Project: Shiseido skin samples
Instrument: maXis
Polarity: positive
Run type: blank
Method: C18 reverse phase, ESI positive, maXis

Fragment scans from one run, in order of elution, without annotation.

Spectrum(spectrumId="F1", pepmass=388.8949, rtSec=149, mass=[129.050,253.916,265.168,271.936,292.872,293.911,300.888,301.003,302.916,310.915,316.853,317.845,318.900,325.931,326.933,329.880,330.886,333.846,333.872,334.852,336.884,350.872,361.379,370.881,372.900,386.895,387.221,387.288], I=[288,388,306,316,288,312,378,374,330,508,999,282,295,340,415,330,546,350,385,436,498,405,354,605,340,343,333,292])

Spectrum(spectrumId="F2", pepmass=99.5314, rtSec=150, mass=[79.018,90.528,90.550,90.664,97.026,99.530], I=[999,961,69,92,595,303])

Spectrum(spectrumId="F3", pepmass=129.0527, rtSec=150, mass=[111.083,118.008,129.053], I=[69,60,999])

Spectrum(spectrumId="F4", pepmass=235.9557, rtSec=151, mass=[87.051,174.974,175.111,183.238,190.041,191.034,191.054,198.935,200.944,207.067,209.032,216.941,217.009,219.049], I=[646,599,320,126,613,453,566,606,553,413,679,999,739,399])

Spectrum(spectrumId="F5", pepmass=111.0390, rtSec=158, mass=[81.478,89.508,90.525,90.982,91.001,91.528,92.761,97.029,97.530,99.531], I=[201,177,628,42,80,192,28,640,199,999])

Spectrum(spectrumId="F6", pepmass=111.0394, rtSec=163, mass=[81.522,88.021,89.509,90.526,97.530,99.529,100.007,108.536,109.029,109.187,109.358,109.388], I=[517,478,165,999,273,632,57,579,110,88,59,59])

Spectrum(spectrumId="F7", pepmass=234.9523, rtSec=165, mass=[110.842,129.054,163.960,173.129,173.933,174.970,176.135,189.043,191.062,198.927,198.962,200.958,203.923,207.051,208.057,210.077,216.053,216.942,225.066,225.925,234.952], I=[27,209,149,27,270,85,41,235,128,306,134,116,114,344,81,108,61,617,93,171,999])

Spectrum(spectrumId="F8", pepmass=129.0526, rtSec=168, mass=[88.048,97.991,105.030,129.053], I=[19,72,120,999])

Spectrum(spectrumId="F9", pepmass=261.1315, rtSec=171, mass=[129.017,170.957,172.964,173.991,196.922,205.105,206.991,212.924,219.010,220.968,221.080,233.015,234.028,234.116,242.944,242.989,261.132], I=[40,62,61,55,41,33,66,64,47,76,10,63,49,60,7,43,999])

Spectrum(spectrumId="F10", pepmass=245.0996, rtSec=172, mass=[156.956,169.001,175.150,182.934,185.048,199.112,203.985,212.915,213.923,223.990,225.004,233.951,239.935,245.100], I=[14,54,55,101,75,60,38,90,51,21,45,58,56,999])

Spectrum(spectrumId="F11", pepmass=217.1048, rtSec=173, mass=[125.990,152.952,157.082,163.958,173.084,198.963,204.026,215.088,217.106], I=[49,50,42,58,34,220,52,29,999])

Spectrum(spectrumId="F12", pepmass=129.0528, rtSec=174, mass=[106.994,116.004,129.052], I=[53,42,999])

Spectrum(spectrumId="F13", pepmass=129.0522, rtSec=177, mass=[100.992,105.019,116.933,129.052], I=[112,112,107,999])

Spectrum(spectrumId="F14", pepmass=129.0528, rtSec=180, mass=[97.988,102.053,106.965,116.008,129.052], I=[14,40,42,63,999])

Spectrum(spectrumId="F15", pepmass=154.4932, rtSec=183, mass=[128.114,131.970,133.072,133.977,139.003,142.983], I=[52,200,220,80,49,999])

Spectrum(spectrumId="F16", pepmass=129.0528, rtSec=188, mass=[127.011,129.052], I=[112,999])

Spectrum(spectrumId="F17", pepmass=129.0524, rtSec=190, mass=[109.019,112.043,112.982,116.945,129.053], I=[91,70,52,58,999])

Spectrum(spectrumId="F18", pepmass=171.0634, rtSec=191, mass=[83.083,123.974,124.978,133.979,142.983,152.950,153.958,154.855,171.063], I=[87,91,257,205,551,62,50,19,999])

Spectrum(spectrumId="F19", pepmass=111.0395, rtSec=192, mass=[74.976,79.017,88.025,91.027,91.081,97.028,99.011,100.032,103.012,109.016,109.034], I=[175,794,937,374,100,999,225,589,195,46,189])

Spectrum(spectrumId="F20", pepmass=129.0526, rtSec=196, mass=[89.960,94.938,105.039,116.968,129.053], I=[63,54,43,68,999])

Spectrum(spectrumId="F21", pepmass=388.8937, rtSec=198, mass=[224.889,248.866,257.877,282.894,287.198,290.900,300.869,303.005,303.938,310.919,315.840,316.845,327.884,328.383,329.900,331.356,332.862,336.884,352.864,354.886,356.882,368.890,372.994,377.437,379.407,387.225,387.310,388.891], I=[202,120,178,116,112,126,112,145,137,114,147,242,149,190,167,128,199,172,149,150,140,125,119,182,128,187,123,999])

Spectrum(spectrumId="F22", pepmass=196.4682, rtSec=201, mass=[79.020,116.006,157.987,158.967,174.975,176.911,176.932,176.978,179.090,186.954,187.122], I=[218,302,270,340,559,80,225,999,289,376,366])

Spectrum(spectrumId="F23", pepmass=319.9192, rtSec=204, mass=[101.059,196.947,203.913,205.914,214.923,216.974,217.887,221.922,223.933,230.932,237.984,241.948,248.964,254.880,255.095,260.909,269.919,270.916,278.927,290.898,291.032,291.144,293.031,297.898,300.921,301.065,301.105,303.188], I=[357,370,859,383,336,523,476,336,863,497,280,999,378,506,455,327,489,361,340,280,408,383,404,663,400,808,310,408])

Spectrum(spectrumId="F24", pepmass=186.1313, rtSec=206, mass=[84.958,102.933,106.057,107.965,111.139,150.007,163.118,163.961,165.084,168.984,174.961,180.886,181.122], I=[780,324,171,951,961,542,799,999,124,571,818,171,894])

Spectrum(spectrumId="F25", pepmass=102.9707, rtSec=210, mass=[84.960,90.022,91.023,102.974], I=[999,171,142,312])

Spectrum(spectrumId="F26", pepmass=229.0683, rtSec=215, mass=[81.071,97.016,99.990,116.980,166.009,168.918,170.963,178.929,191.939,194.906,195.809,203.912,206.034,210.952,229.070], I=[531,983,769,254,143,911,841,412,825,555,293,634,365,999,911])

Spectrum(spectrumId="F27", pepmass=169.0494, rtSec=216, mass=[109.102,116.019,145.002,150.912,151.109,162.002,164.068,169.047], I=[592,382,414,293,859,115,242,999])

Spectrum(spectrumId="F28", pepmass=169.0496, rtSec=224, mass=[93.038,124.987,151.038,151.099,169.053], I=[205,374,225,408,999])

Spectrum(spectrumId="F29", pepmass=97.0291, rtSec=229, mass=[91.028], I=[999])

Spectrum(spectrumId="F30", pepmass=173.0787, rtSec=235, mass=[104.909,133.977,151.006,156.975,162.008,173.078], I=[39,162,37,18,32,999])

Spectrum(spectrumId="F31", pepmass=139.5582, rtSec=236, mass=[83.087,84.960,84.987,86.028,92.936,102.969,104.978,106.998,120.981,121.984], I=[102,338,90,23,21,999,67,66,975,63])

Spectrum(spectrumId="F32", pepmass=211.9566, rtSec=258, mass=[81.070,135.902,140.042,142.983,153.927,155.917,166.933,175.982,176.037,183.140,198.984,200.948], I=[548,133,525,606,133,599,843,725,488,681,318,999])

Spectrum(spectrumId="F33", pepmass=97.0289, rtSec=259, mass=[97.007,97.099], I=[999,265])

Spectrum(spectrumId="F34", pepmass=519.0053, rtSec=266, mass=[240.893,242.940,248.919,250.925,306.334,311.964,343.098,367.450,380.895,384.845,406.966,422.170,434.851,438.141,451.485,454.961,455.961,456.927,474.858,498.490,499.062,499.146,500.872,502.983,503.504,507.225,507.497,516.514], I=[215,199,188,188,166,172,123,166,145,242,119,197,117,201,168,217,106,108,141,203,106,139,127,192,115,176,999,201])

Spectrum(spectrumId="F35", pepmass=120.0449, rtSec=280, mass=[84.960,90.528,99.529,102.972,103.076], I=[999,81,86,326,35])

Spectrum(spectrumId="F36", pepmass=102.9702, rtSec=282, mass=[79.017,84.960,88.023,89.933,95.052,97.030,101.030,102.970], I=[294,999,193,27,225,617,206,323])

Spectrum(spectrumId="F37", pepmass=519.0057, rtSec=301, mass=[229.919,246.921,254.901,256.882,272.925,291.016,332.391,360.255,392.331,395.471,396.355,420.835,426.775,445.785,446.824,451.514,453.954,458.997,466.858,498.494,498.984,503.720,503.810,504.010,507.503,507.996,512.340,516.499], I=[420,255,304,308,301,235,245,241,357,238,400,248,275,291,251,437,334,268,255,562,275,251,281,255,999,265,334,278])

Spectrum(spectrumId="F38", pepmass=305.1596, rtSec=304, mass=[159.882,183.033,190.123,204.114,252.266,252.873,262.919,272.874,279.882,288.932,293.921,303.091,303.177,305.157], I=[20,64,64,21,21,97,213,82,113,102,129,89,34,999])

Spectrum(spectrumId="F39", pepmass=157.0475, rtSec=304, mass=[81.068,84.964,97.961,102.968,104.028,126.041,133.979,138.993,142.986,157.047], I=[198,83,191,107,133,139,295,120,244,999])

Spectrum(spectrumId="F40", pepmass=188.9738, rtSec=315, mass=[110.085,120.976,134.947,137.881,152.951,167.941,170.961,171.957,174.999,176.044,188.975], I=[29,81,314,34,419,99,401,147,142,196,999])

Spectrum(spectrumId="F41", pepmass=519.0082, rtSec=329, mass=[157.047,205.011,225.061,307.075,313.169,351.813,353.013,371.842,395.776,404.375,427.338,433.948,434.323,446.828,452.826,454.909,474.771,476.838,483.982,497.808,498.490,498.694,499.492,502.114,507.510,508.031,508.496,510.835], I=[267,318,283,238,250,286,241,225,296,299,296,334,453,363,225,241,270,299,357,318,999,350,340,389,292,395,450,340])

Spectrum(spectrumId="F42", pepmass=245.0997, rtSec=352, mass=[124.079,151.904,185.129,194.135,212.141,217.048,222.019,222.098,222.946,245.099], I=[65,14,86,59,112,46,23,65,58,999])

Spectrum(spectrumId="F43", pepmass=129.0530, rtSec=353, mass=[92.948,129.053], I=[72,999])

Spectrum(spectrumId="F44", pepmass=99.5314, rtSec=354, mass=[74.976,79.017,88.022,91.029,97.029], I=[56,442,999,118,719])

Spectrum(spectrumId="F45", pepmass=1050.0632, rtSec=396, mass=[129.052,130.058,165.044,352.904,536.955,602.195,663.751,676.682,679.119,700.697,737.230,780.677,815.245,829.131,832.593,888.087,951.582,952.606,958.694,959.063,961.052,984.604,995.648,1007.627,1013.036,1014.528], I=[999,257,20,66,65,66,34,28,109,50,81,90,46,51,52,81,64,30,80,63,75,37,32,69,57,72])

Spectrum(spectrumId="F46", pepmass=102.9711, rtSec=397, mass=[79.019,84.962,88.022,94.895], I=[999,409,523,60])

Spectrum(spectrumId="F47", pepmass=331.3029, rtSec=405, mass=[95.015,111.063,125.079,133.035,137.945,145.105,164.804,189.039,196.099,228.277,240.060,240.831,251.273,253.291,280.111,290.888,308.912,311.994,313.217,313.280], I=[761,799,590,171,171,865,171,675,894,171,561,190,171,884,723,694,647,380,999,618])

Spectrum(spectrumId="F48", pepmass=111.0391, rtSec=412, mass=[87.007,97.007,97.029,97.990,103.018], I=[661,684,999,607,730])

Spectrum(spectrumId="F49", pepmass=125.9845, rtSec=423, mass=[84.962], I=[999])

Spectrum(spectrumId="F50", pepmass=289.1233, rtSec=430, mass=[84.952,133.859,156.091,157.803,192.927,242.947,260.915,269.913,271.227,287.115], I=[162,162,171,162,729,576,594,999,378,684])

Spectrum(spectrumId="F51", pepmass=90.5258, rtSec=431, mass=[79.019,79.110,88.022], I=[577,100,999])
